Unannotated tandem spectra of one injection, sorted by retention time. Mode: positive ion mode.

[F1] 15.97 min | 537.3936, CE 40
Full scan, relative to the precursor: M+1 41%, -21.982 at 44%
strong (>30%): 537.3975
medium (5-30%): 175.9594 331.8696 380.2053

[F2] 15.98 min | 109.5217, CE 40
strong (>30%): 74.9976 87.0039
medium (5-30%): 65.9924 69.0448 71.9404 84.0027 86.0064 96.0093 98.0135
weak (<5%): 68.0496 72.9372 90.9476

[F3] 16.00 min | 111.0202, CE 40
strong (>30%): 88.0041 97.0096 98.0070 106.0146
medium (5-30%): 87.0040 89.0018

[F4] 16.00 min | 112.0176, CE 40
strong (>30%): 88.0041 89.0021 97.0096 98.0072
medium (5-30%): 77.9209

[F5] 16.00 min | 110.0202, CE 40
strong (>30%): 87.0041 88.0040 97.0095
medium (5-30%): 74.9976 96.0095

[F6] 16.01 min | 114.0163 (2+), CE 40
strong (>30%): 71.0291 74.0599 83.0606 90.0006 91.0007 99.0061 100.0058
medium (5-30%): 56.0497 68.4507 73.0760 79.9159 80.0344 119.9567 121.9579 121.9661 175.2755 202.1552

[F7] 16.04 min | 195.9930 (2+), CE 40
strong (>30%): 51.9402 68.9429 102.9478 125.9642 155.9742
medium (5-30%): 65.7259 67.9350 83.6561 92.0822 95.0488 131.9507 143.9754 144.9829 149.9609 178.9911

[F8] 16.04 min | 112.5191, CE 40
strong (>30%): 89.0019 98.0070
medium (5-30%): 99.0057 107.0128 108.0115

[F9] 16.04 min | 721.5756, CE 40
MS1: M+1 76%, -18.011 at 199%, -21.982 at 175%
strong (>30%): 184.0734 397.2763 721.5707
medium (5-30%): 142.9885 218.8721 300.1852

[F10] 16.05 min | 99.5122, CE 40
strong (>30%): 55.0545 56.0499 57.0451 58.0294 58.0655 72.0443 83.0856

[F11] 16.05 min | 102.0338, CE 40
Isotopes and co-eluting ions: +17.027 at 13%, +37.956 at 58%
strong (>30%): 60.0447
medium (5-30%): 59.0606 61.0398 61.0480

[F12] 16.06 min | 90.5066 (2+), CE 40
strong (>30%): 81.9038 106.1140 109.6332

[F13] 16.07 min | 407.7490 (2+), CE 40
strong (>30%): 149.0227
medium (5-30%): 57.0700 69.0699 71.0855 86.0966 92.0762 112.2129 124.9997 167.0344 174.9904 176.0334 184.0734 272.0426 333.8135 354.6211 433.9859 614.0613 622.0188

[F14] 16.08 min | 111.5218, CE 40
strong (>30%): 88.0043 97.0095 98.0071
medium (5-30%): 57.9354 89.0018 106.0149

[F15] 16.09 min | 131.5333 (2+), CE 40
strong (>30%): 88.0040 97.0095
medium (5-30%): 89.0021 98.0072 99.5120 100.5100 106.0146 108.5174 115.9637 116.9719 117.9594 133.9744
weak (<5%): 57.9351 76.4959 78.9986 97.5115 107.0122 109.5151 135.9700 138.9797

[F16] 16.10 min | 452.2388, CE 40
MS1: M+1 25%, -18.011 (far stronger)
strong (>30%): 77.0417 93.0368 452.2377
medium (5-30%): 59.0315 61.0107 62.9901 71.0319 75.0262 77.0053 79.0210 86.0962 91.0572 101.8611 137.1741 356.2095 379.2427

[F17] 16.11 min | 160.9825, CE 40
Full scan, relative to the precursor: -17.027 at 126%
strong (>30%): 120.0554

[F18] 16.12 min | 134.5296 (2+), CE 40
strong (>30%): 90.0006 91.0005 99.0060 100.0058
medium (5-30%): 99.5078 101.5086 102.5084 108.0115 109.0109 110.5140 111.5135 119.9571 120.9654 121.9566 122.9643 137.9673 139.9671
weak (<5%): 90.5023 92.5032 94.0399 100.5076 102.0107 113.0168 142.9725

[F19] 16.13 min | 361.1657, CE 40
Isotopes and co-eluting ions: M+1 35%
strong (>30%): 58.8639 61.1730 91.3807 111.3002 128.7147 138.8316 140.9843 170.3171 210.1799 232.3989

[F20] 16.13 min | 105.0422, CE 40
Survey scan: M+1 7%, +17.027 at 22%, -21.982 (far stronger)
strong (>30%): 64.0160 105.0450
medium (5-30%): 92.0835

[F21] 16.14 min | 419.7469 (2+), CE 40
strong (>30%): 86.0964 124.9995 184.0733 478.3276
medium (5-30%): 67.0543 71.0728 87.0999 91.0543 95.0855 116.9844 130.9999 140.9848 143.0006 149.0113 155.0006 157.0150 163.0160 169.0155 174.9896 201.0059 229.0365 369.1930 476.3080 479.3299 739.1050
weak (<5%): 65.0253 158.0427 225.0407

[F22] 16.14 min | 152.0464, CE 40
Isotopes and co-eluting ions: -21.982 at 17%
strong (>30%): 88.0042 97.0095
medium (5-30%): 78.9988 89.0020 98.0072 106.0146 111.0201 115.9638 116.9718 117.9594 133.9744 138.9796
weak (<5%): 57.9352 100.0143 107.0121 112.0177 118.9673 135.9697

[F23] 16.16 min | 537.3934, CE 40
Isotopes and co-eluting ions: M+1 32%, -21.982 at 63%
strong (>30%): 537.3983
medium (5-30%): 77.9973 172.0055 236.0128 248.8193 533.4863

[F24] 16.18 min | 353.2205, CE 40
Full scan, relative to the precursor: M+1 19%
strong (>30%): 148.0864 230.1390
medium (5-30%): 92.0828 99.0743 124.0873 147.8534 163.9769 184.0722

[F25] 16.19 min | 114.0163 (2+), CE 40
strong (>30%): 83.0604 90.0008 91.0008 99.0059 100.0058
medium (5-30%): 52.0467 54.0341 59.0369 68.2105 69.4875 69.8862 71.0291 73.0758 74.0602 80.0344 81.4118 83.8518 84.0639 92.0836 96.0813 108.0116 119.9568 120.1940 137.9675 139.9678 145.0051 151.1205 166.5420

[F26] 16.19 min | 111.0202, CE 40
strong (>30%): 88.0042 97.0096 98.0073
medium (5-30%): 87.0041 89.0019 106.0146

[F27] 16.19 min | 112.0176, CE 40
strong (>30%): 88.0044 89.0021 97.0096 98.0076

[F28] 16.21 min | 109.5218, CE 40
strong (>30%): 87.0040
medium (5-30%): 69.0447 71.9404 74.9976 84.0027 96.0091 98.0136
weak (<5%): 65.9925 68.0496 72.9370 77.9987 83.0606 86.0062 90.9480 93.0449

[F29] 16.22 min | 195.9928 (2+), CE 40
strong (>30%): 51.9404 102.9482 125.9638 149.9609 155.9744 178.9909
medium (5-30%): 67.4774 67.9348 68.1973 68.9427 77.5744 78.4474 80.3395 81.1865 92.0828 119.9512 128.1304 130.3208 143.9747 144.9818 153.9595 167.9721 172.9780 220.2947 278.7790 351.4558

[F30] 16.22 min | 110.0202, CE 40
strong (>30%): 87.0040 88.0041 97.0096
medium (5-30%): 74.9976 96.0092 106.0146

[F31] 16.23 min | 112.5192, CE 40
strong (>30%): 89.0019 98.0073
medium (5-30%): 83.0603 97.0100 99.0060 100.0086

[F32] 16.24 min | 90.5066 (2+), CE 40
strong (>30%): 56.9135 61.3396 107.1922 124.4104 125.0294

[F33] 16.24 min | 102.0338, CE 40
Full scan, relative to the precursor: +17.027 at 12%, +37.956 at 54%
strong (>30%): 60.0447
medium (5-30%): 59.0606 61.0398
weak (<5%): 61.0480

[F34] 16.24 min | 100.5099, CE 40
strong (>30%): 60.0448
medium (5-30%): 59.0606

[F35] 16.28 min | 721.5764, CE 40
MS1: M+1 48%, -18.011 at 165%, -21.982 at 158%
strong (>30%): 184.0734 397.2738 721.5768
medium (5-30%): 86.0966 88.8814 124.9997 371.3218

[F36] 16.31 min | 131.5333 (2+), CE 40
strong (>30%): 88.0040 97.0095
medium (5-30%): 89.0018 98.0071 99.5120 100.5099 106.0146 108.5174 115.9637 116.9718 133.9743
weak (<5%): 57.9351 76.4961 78.9988 88.5063 97.5115 107.0122 109.5152 111.0200 117.9594 118.9672 135.9696 138.9797

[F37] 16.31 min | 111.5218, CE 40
strong (>30%): 88.0044 89.0021 97.0095 98.0070
medium (5-30%): 52.9783 71.0604 99.0126 106.0151 108.1049

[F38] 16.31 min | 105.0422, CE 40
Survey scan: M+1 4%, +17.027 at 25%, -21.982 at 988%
strong (>30%): 64.0159 105.0449
medium (5-30%): 58.0653

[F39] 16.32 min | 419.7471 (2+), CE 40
strong (>30%): 86.0965 124.9997 184.0734 478.3275
medium (5-30%): 61.8329 62.5333 71.0731 71.0858 71.3295 87.1000 88.4920 95.0852 140.9835 149.0107 155.0004 163.0150 166.9997 168.4998 174.9892 189.0052 225.0379 263.0574 264.6146 274.5858 276.8392 313.7495 479.3304

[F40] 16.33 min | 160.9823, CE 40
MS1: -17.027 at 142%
strong (>30%): 56.0266 120.0558 134.0709 142.9667 144.0543

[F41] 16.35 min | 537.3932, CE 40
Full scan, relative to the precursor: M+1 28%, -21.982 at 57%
strong (>30%): 537.3975
medium (5-30%): 105.8917 173.0914 280.2194 481.9616

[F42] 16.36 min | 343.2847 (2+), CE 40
strong (>30%): 184.0733 264.2690
medium (5-30%): 62.8875 70.7931 72.3066 86.0963 91.7844 94.3690 146.4663 250.8452 327.4444 497.1337

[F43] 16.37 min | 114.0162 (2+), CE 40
strong (>30%): 83.0602 90.0005 91.0007 99.0061 100.0056
medium (5-30%): 71.0292 74.0602 108.0106 110.5143 119.9568 121.9657 166.2875 187.5993

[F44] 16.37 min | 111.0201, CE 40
strong (>30%): 88.0040 97.0096
medium (5-30%): 89.0018 102.9977 106.0146

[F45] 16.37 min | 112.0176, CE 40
strong (>30%): 88.0041 89.0018 97.0096 98.0070
medium (5-30%): 88.0715

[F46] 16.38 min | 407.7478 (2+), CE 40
strong (>30%): 86.0963 184.0725 478.3271
medium (5-30%): 71.5697 124.9997 129.6321 189.0052 228.0287 264.2679 283.1992 337.1698 456.4286 595.0579 692.2104

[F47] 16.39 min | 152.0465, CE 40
strong (>30%): 88.0041 97.0096
medium (5-30%): 78.9987 89.0018 98.0072 106.0147 111.0202 115.9638 116.9720 117.9595 133.9745
weak (<5%): 57.9352 100.0142 107.0124 112.0178 118.9673 135.9696 138.9798

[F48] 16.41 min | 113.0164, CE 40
strong (>30%): 98.0070
medium (5-30%): 83.0606 89.0019 99.0060

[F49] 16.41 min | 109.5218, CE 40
strong (>30%): 74.9976 87.0040
medium (5-30%): 69.0447 71.9403 84.0030 96.0091 98.0133
weak (<5%): 65.9922 68.0496 72.9371

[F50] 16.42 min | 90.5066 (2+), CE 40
strong (>30%): 53.8666 87.8355 100.8988 150.8767

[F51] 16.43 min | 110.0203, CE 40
strong (>30%): 87.0039 88.0041 97.0095
medium (5-30%): 70.9726 84.0027 106.0150

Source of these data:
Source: Canis lupus familiaris
Acquired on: Thermo Q Exactive Orbitrap
Sample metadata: material: serum; chromatography: Reversed phase; ACE Excel 2 C18-PFP (100 x 2.1mm, 2um)
Project: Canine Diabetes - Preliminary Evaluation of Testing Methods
